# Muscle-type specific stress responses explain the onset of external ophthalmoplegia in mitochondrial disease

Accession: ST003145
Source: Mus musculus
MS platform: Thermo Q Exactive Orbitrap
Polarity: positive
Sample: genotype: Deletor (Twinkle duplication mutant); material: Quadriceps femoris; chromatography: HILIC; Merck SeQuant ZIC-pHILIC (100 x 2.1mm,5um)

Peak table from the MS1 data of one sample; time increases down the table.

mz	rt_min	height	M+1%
74.024	10.77	5.8e5	-
360.061	10.77	3.0e5	-
328.125	10.77	2.7e5	-
393.209	10.77	2.2e5	-
85.028	10.77	2.1e5	-
213.094	10.77	1.5e5	-
338.102	10.77	1.5e5	-
418.156	10.79	2.6e6	16
249.064	10.79	5.3e5	-
159.070	10.79	5.0e5	-
560.079	10.79	4.5e5	-
201.087	10.79	3.9e5	-
137.046	10.79	3.7e5	-
264.040	10.79	3.5e5	-
219.111	10.79	2.6e5	-
212.085	10.79	2.5e5	-
212.087	10.79	2.2e5	-
291.130	10.79	2.0e5	-
56.013	10.79	1.8e5	-
168.069	10.79	1.7e5	-
453.138	10.81	2.4e6	16
194.085	10.81	2.1e6	-
59.061	10.81	1.6e6	3
113.071	10.81	1.5e6	-
176.095	10.81	1.5e6	-
351.199	10.81	1.1e6	17
176.110	10.81	9.8e5	-
176.093	10.81	7.5e5	-
275.135	10.81	4.0e5	-
176.040	10.81	3.9e5	-
380.123	10.81	3.8e5	-
387.191	10.81	3.7e5	-
159.082	10.81	3.5e5	-
141.066	10.81	3.5e5	-
130.098	10.81	3.1e5	-
131.118	10.81	1.7e5	-
198.185	10.81	1.6e5	-
159.023	10.81	1.6e5	-
173.021	10.83	2.8e6	-
70.065	10.83	2.2e6	5
133.097	10.83	7.6e5	-
158.093	10.83	4.6e5	-
320.091	10.83	4.4e5	-
306.059	10.83	4.4e5	-
160.074	10.83	4.3e5	-
200.103	10.83	3.6e5	-
232.093	10.83	2.9e5	-
226.038	10.83	2.3e5	-
298.097	10.83	2.3e5	-
97.028	10.83	2.1e5	-
220.093	10.83	2.0e5	-
174.016	10.83	1.7e5	-
177.101	10.85	2.1e6	6
116.071	10.85	1.1e6	-
115.087	10.85	7.6e5	-
85.028	10.85	4.0e5	-
258.109	10.85	3.7e5	-
114.055	10.85	3.0e5	-
84.044	10.85	2.6e5	-
259.093	10.85	2.2e5	-
144.982	10.85	2.1e5	-
140.011	10.85	2.1e5	-
364.064	10.85	2.1e5	-
309.227	10.85	2.0e5	-
227.073	10.85	2.0e5	-
133.050	10.85	1.8e5	-
406.122	10.85	1.6e5	-
146.081	10.85	1.5e5	-
276.119	10.87	1.8e6	15
116.011	10.87	8.3e5	-
248.053	10.87	7.3e5	-
98.984	10.87	6.3e5	-
284.053	10.87	5.7e5	-
193.144	10.87	2.9e5	-
400.075	10.87	2.7e5	-
492.193	10.87	2.7e5	-
231.027	10.89	1.7e6	-
205.082	10.89	1.1e6	9
195.005	10.89	7.5e5	-
302.064	10.89	6.7e5	-
268.982	10.89	3.0e5	-
202.108	10.89	2.4e5	-
441.100	10.89	2.4e5	-
212.103	10.89	2.2e5	-
515.137	10.89	1.9e5	-
297.048	10.89	1.8e5	-
362.155	10.90	9.6e5	12
339.070	10.90	4.8e5	-
332.085	10.90	4.2e5	-
376.145	10.90	4.0e5	-
300.084	10.90	3.5e5	-
702.266	10.90	2.9e5	35
625.115	10.90	2.6e5	-
362.999	10.90	2.6e5	-
500.139	10.90	2.2e5	-
443.134	10.90	2.0e5	-
573.143	10.90	1.9e5	-
215.094	10.90	1.5e5	-
342.070	10.92	1.4e6	9
608.089	10.92	8.0e5	17
